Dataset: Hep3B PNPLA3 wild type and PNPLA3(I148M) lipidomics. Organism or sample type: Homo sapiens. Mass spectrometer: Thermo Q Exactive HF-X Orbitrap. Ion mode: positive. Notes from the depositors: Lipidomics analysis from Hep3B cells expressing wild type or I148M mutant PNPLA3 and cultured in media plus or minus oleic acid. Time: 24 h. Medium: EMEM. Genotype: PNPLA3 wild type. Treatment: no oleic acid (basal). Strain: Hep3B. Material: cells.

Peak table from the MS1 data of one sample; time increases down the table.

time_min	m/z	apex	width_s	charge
14.71	703.539	6.3e5	19	-
14.71	894.617	5.7e5	14	-
14.73	808.636	2.2e6	15	1
14.73	662.572	1.7e6	10	1
14.73	1120.770	7.9e5	7	1
14.73	858.669	6.7e5	20	-
14.73	805.636	5.5e5	7	-
14.74	1311.851	5.3e6	6	1
14.76	1328.878	2.5e6	7	1
14.76	1333.833	2.2e6	6	1
14.76	1353.863	7.4e5	6	1
14.77	689.590	8.2e5	9	-
14.77	693.543	7.6e5	6	-
14.77	712.586	6.3e5	6	-
14.79	988.729	2.4e6	9	1
14.79	707.605	1.6e6	31	-
14.79	1124.765	1.1e6	7	1
14.79	1010.710	7.7e5	6	1
14.79	1006.860	7.1e5	32	-
14.79	636.556	6.6e5	12	-
14.79	758.222	5.8e5	40	-
14.79	641.512	5.5e5	8	-
14.80	844.607	2.0e6	25	1
14.80	667.527	1.1e6	11	-
14.80	788.549	9.7e5	7	-
14.80	730.660	7.3e5	20	-
14.80	602.548	6.3e5	7	-
14.80	683.500	5.9e5	8	-
14.82	1027.913	1.0e6	24	-
14.82	861.618	6.9e5	19	-
14.87	686.572	6.7e6	6	1
14.87	341.305	1.1e6	6	-
14.87	669.546	7.3e5	6	1
14.88	776.616	6.8e6	22	1
14.88	691.527	5.4e6	6	1
14.88	707.499	3.0e6	6	1
14.88	734.605	6.0e5	28	-
14.89	745.656	3.8e6	24	-
14.89	723.601	3.5e6	26	-
14.89	1028.917	8.0e5	29	1
14.89	781.584	7.9e5	5	-
14.92	860.615	1.0e6	20	-
14.92	614.586	8.3e5	7	1
14.92	1175.813	5.4e5	6	1
14.94	1156.769	2.2e6	7	1
14.94	654.579	1.3e6	8	1
14.94	632.597	9.4e5	7	1
14.96	1151.814	2.5e6	6	1
14.96	1116.778	7.6e5	6	1
14.96	630.618	6.8e5	7	1
14.97	724.605	1.9e6	31	-
14.97	1005.856	1.2e6	23	-
14.97	708.609	8.9e5	21	-
14.97	868.606	6.3e5	16	1
14.99	688.587	5.3e6	7	1
14.99	693.543	4.5e6	7	1
14.99	709.517	2.2e6	7	1
14.99	831.694	1.2e6	17	1
14.99	671.561	1.1e6	7	1
14.99	760.645	7.2e5	14	-
15.00	796.664	9.2e5	8	1
15.00	818.646	7.7e5	7	1
15.02	761.650	2.0e6	23	1
15.02	729.661	1.9e6	24	-
15.02	746.658	1.6e6	23	-
15.03	821.651	2.6e6	9	-
15.03	735.532	1.8e6	5	1
15.03	794.567	1.6e6	8	1
15.03	631.566	1.5e6	9	1
15.03	828.692	7.0e5	6	-
15.05	714.603	4.9e6	7	1
15.05	719.559	4.3e6	6	1
15.05	697.577	8.5e5	8	1
15.05	271.151	7.8e5	21	-
15.08	822.637	2.3e6	23	1
15.09	1337.867	2.2e6	6	1
15.09	829.682	1.7e6	11	1
15.09	1354.893	1.4e6	6	1
15.12	1180.775	5.8e5	12	-
15.14	1160.002	4.7e6	6	1
15.14	1281.840	4.5e6	6	1
15.14	607.470	3.6e6	7	1
15.14	1150.782	2.8e6	6	1
15.14	1155.047	2.3e6	6	1
15.14	848.613	9.3e5	8	1
15.14	723.510	7.9e5	22	-
15.14	569.514	7.7e5	6	-
15.14	650.572	6.7e5	6	-
15.15	1181.062	6.0e6	6	1
15.15	1130.754	2.1e6	7	1
15.15	680.481	1.9e6	15	-
15.15	664.457	1.7e6	18	-
15.15	1201.992	1.1e6	8	1
15.17	1125.799	3.5e6	7	1
15.17	595.530	3.0e6	8	1
15.17	679.481	9.9e5	10	-
15.17	214.393	9.0e5	18	-
15.18	1233.094	6.2e6	7	1
15.18	688.587	3.0e6	7	-
15.18	1090.761	1.1e6	8	1
15.18	1228.007	1.1e6	11	1
15.18	604.601	1.1e6	7	1
15.20	663.453	3.5e6	23	-
15.20	621.545	2.9e6	8	1
15.20	620.521	7.1e5	11	-
15.21	866.663	2.5e6	47	-
15.21	614.483	1.9e6	428	1
15.21	367.321	1.4e6	6	1
15.21	311.258	9.3e5	12	-
15.21	688.521	9.3e5	79	-
15.21	265.252	8.9e5	10	-
15.21	681.483	7.4e5	39	-
15.21	703.655	6.8e5	43	-
15.21	218.211	6.5e5	44	-
15.23	846.637	3.0e6	16	1
15.23	1259.110	2.9e6	6	1
15.23	274.274	2.7e6	61	1
15.23	668.617	1.3e6	61	-
15.23	556.442	1.1e6	342	-
15.23	1254.024	9.9e5	8	1
15.23	850.628	7.3e5	14	-
15.23	1000.901	7.1e5	156	-
15.23	756.590	6.2e5	8	1
15.23	711.514	6.0e5	6	-
15.23	705.497	5.6e5	8	-
15.24	1264.064	6.4e6	5	1
15.24	770.650	8.8e5	7	1
15.24	1257.096	5.6e5	5	1
15.24	1280.036	5.5e5	5	1
15.26	804.638	1.8e6	29	1
15.26	537.535	1.4e6	180	-
15.26	287.237	1.2e6	5	1
15.26	1283.111	1.1e6	5	1
15.26	269.226	6.7e5	5	-
15.26	868.670	6.4e5	34	-
15.26	704.557	5.6e5	6	1
15.28	645.545	7.4e6	5	1
15.28	1288.065	3.7e6	5	1
15.28	361.273	2.4e6	6	1
15.28	972.734	2.0e6	6	1
15.28	627.533	1.3e6	5	-
15.29	1262.049	1.9e6	7	1
15.29	1312.065	1.8e6	5	1
15.29	1070.701	9.2e5	6	1
15.29	1164.799	7.5e5	6	1
15.31	824.615	6.5e6	7	1
15.31	828.647	5.8e6	23	1
15.31	836.616	3.6e6	7	1
15.31	552.571	3.6e6	7	1
15.31	825.686	3.2e6	17	-
15.31	730.574	3.0e6	8	1
15.31	570.457	2.0e6	411	-
15.31	890.663	1.9e6	17	1
15.31	867.667	1.6e6	42	-
15.31	806.606	1.3e6	8	1
15.32	826.679	6.5e6	8	1
15.32	808.666	2.4e6	6	1
15.32	988.729	1.2e6	7	1
15.32	646.612	1.1e6	6	1
15.32	715.605	8.1e5	8	-
15.32	719.558	7.6e5	5	-
15.37	693.543	2.7e6	5	1
15.37	688.587	2.6e6	6	-
15.37	709.517	1.1e6	6	1
15.37	747.677	5.8e5	17	-
15.38	740.619	5.6e5	6	1
15.40	822.600	1.1e6	10	1
15.43	749.607	8.8e5	6	1
15.43	744.648	7.4e5	6	-
15.46	526.431	1.8e6	351	-
15.46	271.151	1.0e6	25	-
15.46	1006.860	7.6e5	33	1
15.46	795.636	5.6e5	17	-
15.47	1134.788	2.5e6	7	1
15.47	670.546	1.2e6	10	1
15.47	685.517	1.1e6	9	1
15.47	1151.813	6.1e5	7	1
15.49	664.588	2.1e6	12	-
15.49	946.719	1.4e6	7	1
15.49	369.351	1.1e6	15	-
15.49	1265.846	9.0e5	7	1
15.49	658.553	7.3e5	7	1
15.49	1347.848	6.0e5	7	1
15.50	620.598	6.7e6	7	1
15.50	642.579	6.6e6	7	1
15.50	602.587	5.7e6	7	1
15.50	664.635	1.9e6	7	-
15.50	1325.867	1.4e6	8	1
15.50	1342.893	9.5e5	7	1
15.54	772.620	2.3e6	27	-
15.54	634.613	8.2e5	6	1
15.55	578.587	5.5e6	7	1
15.55	600.570	1.1e6	6	1
15.55	605.512	7.6e5	6	1
15.55	892.656	7.3e5	5	1
15.55	1138.782	6.3e5	8	1
15.57	622.627	7.2e5	5	1
15.58	594.582	5.6e6	6	1
15.58	576.571	5.3e6	6	1
15.58	643.527	4.7e6	8	1
15.58	616.564	4.1e6	6	1
15.58	638.572	3.4e6	8	-
15.58	933.270	2.0e6	7	1
15.58	659.501	1.6e6	6	1
15.58	638.619	1.1e6	6	1
15.58	341.305	7.3e5	8	-
15.58	632.535	6.3e5	6	-
15.58	603.535	5.8e5	8	1
15.60	631.527	7.4e5	8	-
15.63	801.677	3.5e6	17	-
15.63	747.668	6.1e5	20	-
15.66	647.459	1.8e6	9	1
15.67	669.629	6.0e6	11	1
15.67	686.656	3.8e6	13	1
15.67	874.631	3.7e6	7	1
15.67	713.666	1.8e6	8	1
15.67	972.735	1.2e6	6	1
15.67	729.690	8.5e5	9	1
15.67	652.623	7.1e5	7	1
15.67	1054.708	6.6e5	5	1
15.69	848.653	6.4e6	18	1
15.69	1314.201	3.7e6	5	1
15.69	684.569	3.5e6	6	1
15.69	649.661	1.8e6	11	-
15.69	771.637	1.4e6	6	-
15.69	227.070	1.4e6	224	-
15.69	610.591	1.3e6	6	1
15.69	821.650	1.2e6	16	-
15.69	798.637	7.7e5	32	-
15.69	1292.221	6.4e5	5	-
15.69	262.253	6.1e5	5	-
15.70	792.671	5.3e6	6	1
15.70	822.636	2.4e6	17	1
15.70	870.629	6.7e5	11	1
15.70	1262.169	5.8e5	5	-
15.72	832.662	6.0e6	6	1
15.72	775.641	1.3e6	21	-
15.72	1481.273	1.1e6	6	1
15.72	688.663	6.6e5	10	-
15.73	748.621	5.5e6	18	1
15.73	594.582	4.6e6	6	1
15.73	897.635	8.8e5	14	-
15.73	849.705	6.5e5	9	1
15.73	203.423	5.6e5	16	-
15.75	650.664	9.0e5	12	-
15.76	774.637	2.6e6	23	-
15.76	1626.362	1.3e6	9	1
15.76	798.599	8.5e5	10	-
15.76	1648.341	8.1e5	6	1
15.76	836.170	8.0e5	8	-
15.76	1231.514	5.9e5	4	-
15.76	1242.005	5.6e5	5	2
15.78	833.160	1.2e6	6	-
15.78	813.800	1.2e6	15	1
15.78	819.693	9.5e5	15	1
15.78	813.542	6.3e5	6	1
15.78	214.394	6.2e5	14	-
15.78	813.269	6.0e5	12	1
15.79	813.755	2.8e6	12	1
15.79	916.678	2.7e6	17	1
15.79	806.943	1.9e6	14	-
15.79	820.509	1.9e6	13	-
15.79	814.596	1.2e6	15	-
15.79	807.935	1.0e6	13	-
15.79	821.524	9.9e5	14	-
15.79	940.854	9.8e5	10	-
15.79	426.319	9.6e5	12	2
15.79	214.391	8.4e5	23	-
15.79	971.641	8.4e5	14	-
15.79	854.662	8.0e5	35	-
15.79	446.832	6.6e5	16	-
15.81	903.653	1.3e6	14	1
15.81	688.587	1.1e6	5	1
15.81	813.567	9.8e5	15	-
15.81	203.417	8.7e5	14	-
15.81	857.720	8.5e5	13	1
15.81	853.643	8.4e5	20	-
15.82	796.583	1.3e6	8	1
15.82	1444.203	7.8e5	6	1
15.82	1587.278	6.6e5	8	1
15.82	814.122	6.2e5	9	-
15.84	631.527	1.9e6	11	1
15.84	633.580	1.5e6	8	1
15.84	939.846	1.3e6	8	-
15.84	626.571	1.3e6	11	1
15.84	826.676	9.2e5	10	1
15.85	986.885	6.6e5	93	-
15.85	818.603	6.0e5	7	1
15.87	1355.877	3.0e6	6	1
15.87	669.598	1.2e6	7	-
15.87	1372.903	1.2e6	5	1
15.87	1139.812	1.1e6	7	1
15.87	1144.769	7.5e5	7	1
15.87	1455.256	7.3e5	5	1
15.87	1251.116	6.6e5	6	1
15.87	703.655	6.1e5	87	-
15.88	848.615	7.2e6	6	1
15.88	1122.786	5.3e6	6	1
15.88	664.635	3.2e6	6	-
15.88	748.584	2.5e6	7	1
15.88	652.587	2.2e6	6	1
15.88	657.543	1.9e6	6	-
15.88	540.447	1.3e6	331	-
15.88	1277.134	1.0e6	4	1
15.88	1262.169	8.8e5	5	1
15.88	584.576	8.6e5	5	1
15.88	795.673	8.5e5	16	-
15.90	766.655	5.1e6	6	1
15.90	664.587	3.6e6	6	-
15.90	658.551	2.5e6	5	1
15.90	669.543	2.5e6	6	1
15.90	690.603	2.0e6	7	1
15.90	695.559	1.5e6	6	1
15.90	685.517	1.1e6	6	1
15.90	605.511	7.5e5	6	1
15.90	647.561	7.2e5	5	1
15.90	1225.101	7.0e5	5	-
15.90	600.556	6.0e5	5	-
15.90	339.289	5.8e5	7	-
15.90	1154.814	5.5e5	5	-
15.91	806.648	5.0e6	6	1
15.91	872.642	8.8e5	21	-
15.94	672.525	8.8e5	205	-
15.94	1178.814	8.1e5	6	1
15.96	716.619	1.1e6	6	-
15.96	717.613	9.9e5	66	-
15.97	824.652	5.2e6	19	1
15.97	721.575	6.9e5	5	1
15.99	787.737	7.2e5	19	-
16.00	838.630	3.3e6	24	1
16.02	818.653	5.4e6	26	1
16.02	864.646	2.0e6	21	1
16.02	876.646	1.2e6	9	1
16.02	781.247	7.4e5	6	-
16.02	794.171	7.1e5	6	-
16.03	890.663	1.2e6	16	1
16.05	787.754	1.1e6	19	-
16.06	850.669	3.3e6	20	1
16.06	920.637	7.0e5	17	-
16.08	840.702	1.8e6	20	1
16.08	806.606	5.9e5	12	-
16.12	839.700	2.9e6	20	-
16.12	846.623	2.1e6	32	-
16.12	914.661	5.7e5	12	-
16.14	892.678	6.6e6	17	1
16.14	1356.908	5.4e6	5	1
16.14	1361.864	3.0e6	5	1
16.14	1005.856	1.1e6	37	-
16.14	670.608	6.5e5	5	1
16.15	593.598	5.3e6	12	1
16.15	678.650	2.4e6	6	1
16.15	724.605	2.4e6	173	-
16.15	707.606	2.1e6	155	-
16.15	648.628	1.7e6	8	1
16.15	615.580	1.2e6	10	-
16.15	672.568	1.1e6	6	1
16.15	1290.202	5.7e5	5	1
16.17	832.664	2.1e6	6	1
16.17	664.623	1.6e6	6	1
16.17	794.605	8.4e5	6	1
16.18	810.683	3.1e6	5	1
16.18	646.612	2.0e6	6	1
16.18	792.673	1.5e6	8	1
16.18	630.618	8.1e5	6	1
16.18	846.595	6.4e5	4	-
16.20	1174.779	1.1e6	6	1
16.20	721.576	6.3e5	6	1
16.20	598.592	6.0e5	9	-
16.21	716.620	9.9e5	6	-
16.22	690.603	1.8e6	5	1
16.22	695.558	1.5e6	5	1
16.22	918.691	8.2e5	39	-
16.22	1162.818	6.5e5	6	1
16.22	711.532	5.8e5	5	1
16.24	811.659	7.5e5	11	-
16.24	743.639	5.5e5	9	-
16.27	669.543	2.4e6	5	1
16.27	664.587	1.7e6	5	-
16.27	685.517	8.3e5	6	1
16.30	813.614	7.3e5	5	1
16.31	771.610	1.0e6	12	-
16.33	766.655	1.7e6	12	1
16.33	642.619	1.1e6	6	1
16.33	824.697	6.3e5	5	-
16.33	652.631	6.0e5	14	1
16.34	981.278	6.7e6	5	1
16.34	816.697	5.0e6	20	1
16.34	630.579	2.9e6	9	1
16.34	608.597	2.6e6	11	1
16.34	590.587	2.4e6	11	1
16.34	660.629	1.8e6	6	1
16.34	682.611	1.6e6	6	-
16.34	1028.918	1.0e6	33	-
16.34	1007.289	9.0e5	6	1
16.36	980.278	6.7e6	6	-
16.36	868.678	2.8e6	38	-
16.36	740.640	1.2e6	12	1
16.36	704.664	6.0e5	6	1
16.37	866.663	2.1e6	18	1
16.37	745.599	7.8e5	12	-
